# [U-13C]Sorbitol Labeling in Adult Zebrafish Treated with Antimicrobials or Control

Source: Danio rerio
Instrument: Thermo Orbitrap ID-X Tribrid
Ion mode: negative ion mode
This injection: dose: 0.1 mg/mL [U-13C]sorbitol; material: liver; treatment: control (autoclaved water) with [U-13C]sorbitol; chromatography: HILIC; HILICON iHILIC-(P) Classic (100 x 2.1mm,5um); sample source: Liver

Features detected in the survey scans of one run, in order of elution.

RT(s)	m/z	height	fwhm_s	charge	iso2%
565	221.068	2.7e3	4	-	-
566	120.039	1.9e4	6	-	-
566	159.066	4.8e3	22	-	-
566	102.056	4.2e3	18	-	-
566	156.998	3.4e3	22	-	-
566	169.098	2.8e3	37	-	-
567	151.043	3.8e3	39	-	-
567	157.087	2.6e3	40	-	-
569	237.084	1.0e4	7	-	-
569	112.987	8.7e3	13	-	-
569	256.091	8.5e3	10	-	-
569	259.066	6.8e3	8	-	-
569	349.184	3.7e3	7	1	-
569	278.073	3.1e3	12	-	-
569	85.029	2.8e3	41	-	-
569	195.051	2.0e4	8	-	-
569	210.065	4.8e3	9	-	-
569	114.056	2.8e3	4	-	-
569	371.166	2.7e3	6	-	-
569	113.989	2.6e3	10	-	-
570	116.036	2.9e3	13	-	-
570	105.019	2.8e3	23	-	-
571	146.025	5.4e3	86	-	-
571	232.047	3.0e3	10	-	-
572	121.031	4.8e3	9	-	-
573	242.051	3.5e3	7	-	-
574	239.077	5.0e4	7	1	-
574	179.056	3.4e4	7	1	-
574	76.970	4.2e3	16	-	-
574	111.020	3.3e3	5	-	-
574	121.944	2.8e3	11	-	-
574	88.004	2.6e3	9	-	-
574	106.041	8.4e3	7	-	-
574	136.863	2.6e3	12	-	-
575	101.061	3.7e3	9	-	-
575	215.032	3.0e3	10	-	-
575	106.041	2.9e3	7	-	-
575	89.026	2.7e3	9	-	-
576	94.981	6.6e4	21	-	-
576	214.049	3.2e4	6	1	-
576	123.989	6.1e3	12	-	-
576	196.938	3.1e3	22	-	-
576	156.998	2.8e3	7	-	-
577	135.030	5.7e3	23	-	-
577	117.019	6.9e4	10	-	-
577	114.936	2.9e4	13	-	-
577	96.970	1.5e4	14	-	-
577	87.045	2.9e3	13	-	-
578	267.072	4.1e3	9	-	-
578	115.040	7.2e3	64	-	-
578	76.970	4.1e3	17	-	-
579	159.030	5.4e3	12	-	-
579	156.001	4.8e3	83	-	-
579	346.066	3.0e3	9	-	-
580	223.019	3.1e3	40	-	-
580	348.060	2.9e3	7	-	-
580	73.030	4.0e4	52	1	-
580	119.947	7.7e3	20	-	-
581	103.040	3.4e4	67	-	-
581	293.176	1.2e4	69	-	-
581	174.992	4.4e3	64	-	-
581	409.051	3.6e3	10	-	-
581	510.062	3.1e3	7	-	-
582	96.970	1.4e4	10	-	-
582	431.033	4.3e3	10	-	-
582	141.012	4.1e3	3	-	-
582	130.060	3.0e3	10	-	-
582	233.154	3.0e3	11	-	-
582	255.233	2.3e4	147	-	-
582	428.059	7.4e3	9	1	-
582	82.041	4.8e3	38	-	-
582	404.014	3.0e3	9	-	-
582	156.998	2.9e3	2	-	-
582	151.044	2.6e3	4	-	-
583	368.038	5.7e3	9	-	-
583	181.009	3.1e3	21	-	-
583	174.986	2.8e3	21	-	-
583	100.004	2.6e3	28	-	-
584	122.024	3.4e3	7	-	-
584	157.050	3.0e3	21	-	-
585	141.013	4.9e3	4	-	-
585	143.991	5.0e3	21	-	-
585	173.423	3.0e3	8	-	-
585	182.012	2.7e3	9	-	-
586	114.936	4.0e4	3	-	-
586	101.061	5.2e3	69	-	-
586	121.031	4.7e3	24	-	-
588	119.037	1.2e4	23	-	-
588	118.993	1.3e4	45	-	-
588	191.019	8.4e3	18	-	-
588	286.060	5.2e3	8	1	-
588	156.998	4.1e3	2	-	-
588	116.928	3.5e3	34	-	-
589	120.038	2.5e4	11	-	-
590	391.054	3.0e3	7	-	-
590	111.020	2.6e3	10	-	-
590	119.037	1.3e4	28	-	-
590	76.970	3.1e3	5	-	-
591	350.040	3.8e3	7	-	-
591	212.834	3.3e3	9	-	-
591	306.065	5.9e3	7	-	-
591	134.894	4.1e3	9	-	-
591	214.832	3.7e3	7	-	-
591	223.798	3.1e3	12	-	-
592	114.936	5.5e4	11	-	-
592	147.030	3.3e4	37	1	-
592	328.059	3.1e4	8	1	-
592	129.019	6.5e3	22	-	-
592	306.068	5.5e3	8	-	-
593	613.160	4.1e3	5	1	-
593	307.076	7.5e3	7	-	-
593	324.094	3.3e3	7	-	-
593	272.090	3.1e3	8	-	-
594	112.988	6.8e3	15	-	-
594	272.089	3.2e3	7	-	-
595	511.125	2.7e3	4	-	-
596	489.143	6.5e3	8	1	-
596	201.027	3.1e3	10	-	-
596	101.061	2.7e3	8	-	-
596	78.959	8.6e4	3	-	-
597	132.041	2.9e3	8	-	-
597	324.083	6.1e3	15	-	-
597	83.025	5.5e3	2	-	-
598	128.036	6.1e4	3	-	-
598	175.047	5.2e3	9	-	-
598	242.071	4.6e3	11	-	-
598	168.038	4.5e3	3	-	-
599	218.035	4.4e3	11	-	-
599	106.042	2.6e3	5	-	-
599	245.054	3.3e3	12	-	-
600	425.147	1.5e4	7	1	-
600	122.985	7.1e3	10	-	-
600	180.031	3.6e3	13	-	-
600	228.064	3.7e3	9	-	-
601	662.102	1.0e4	8	-	-
601	228.049	4.3e3	8	-	-
601	321.087	2.9e3	10	-	-
602	88.041	2.7e3	7	-	-
602	102.056	6.1e4	8	1	-
602	329.112	1.0e4	7	-	-
602	147.043	3.3e3	7	-	-
602	82.041	3.2e3	7	-	-
604	75.009	3.2e3	6	-	-
604	173.423	3.1e3	12	-	-
604	228.050	2.8e3	6	-	-
605	168.028	4.9e3	9	-	-
606	112.052	5.4e3	5	-	-
606	115.041	3.4e3	8	-	-
606	205.035	3.4e3	8	-	-
607	78.959	3.4e4	4	-	-
607	88.004	2.8e3	3	-	-
608	87.009	4.8e3	5	-	-
609	225.061	6.8e3	6	-	-
609	136.863	3.0e3	12	-	-
609	177.040	4.7e3	14	-	-
610	96.970	4.1e3	5	-	-
610	109.041	2.7e3	9	-	-
611	68.996	3.5e4	4	-	-
611	99.008	3.3e3	4	-	-
611	156.998	3.0e3	12	-	-
613	134.865	4.8e3	52	-	-
613	121.031	4.3e3	14	-	-
613	161.045	2.0e4	17	1	-
614	98.025	5.9e3	13	-	-
614	173.423	2.8e3	11	-	-
614	141.013	5.4e3	2	-	-
616	156.998	3.1e3	15	-	-
616	114.019	2.7e3	12	-	-
616	76.970	2.9e3	4	-	-
617	114.056	2.7e3	7	-	-
618	120.038	2.5e4	4	-	-
618	83.025	1.9e4	39	-	-
618	403.556	7.3e3	10	-	-
618	121.031	5.6e3	6	-	-
618	78.959	4.7e3	5	-	-
618	76.970	3.8e3	11	-	-
619	94.981	4.9e4	31	-	-
619	162.982	4.1e4	67	-	-
619	141.014	6.7e3	7	-	-
619	88.040	1.2e4	22	-	-
619	127.001	3.4e3	25	-	-
620	145.050	1.0e4	31	-	-
620	98.025	4.5e3	18	-	-
620	174.993	2.7e3	5	-	-
620	160.061	4.2e3	9	-	-
621	202.079	7.6e3	61	-	-
622	281.248	3.0e3	19	-	-
623	111.020	4.5e3	54	-	-
623	87.003	3.2e3	42	-	-
625	134.866	5.2e3	10	-	-
625	174.986	3.1e3	53	-	-
625	88.004	4.8e3	46	-	-
625	171.102	3.5e3	42	-	-
626	341.109	4.5e3	11	-	-
626	151.043	4.3e3	23	-	-
627	664.117	5.9e3	7	1	-
628	503.162	3.8e4	10	1	4
628	566.157	5.1e3	8	-	-
628	109.041	2.7e3	7	-	-
628	114.936	3.3e4	50	-	-
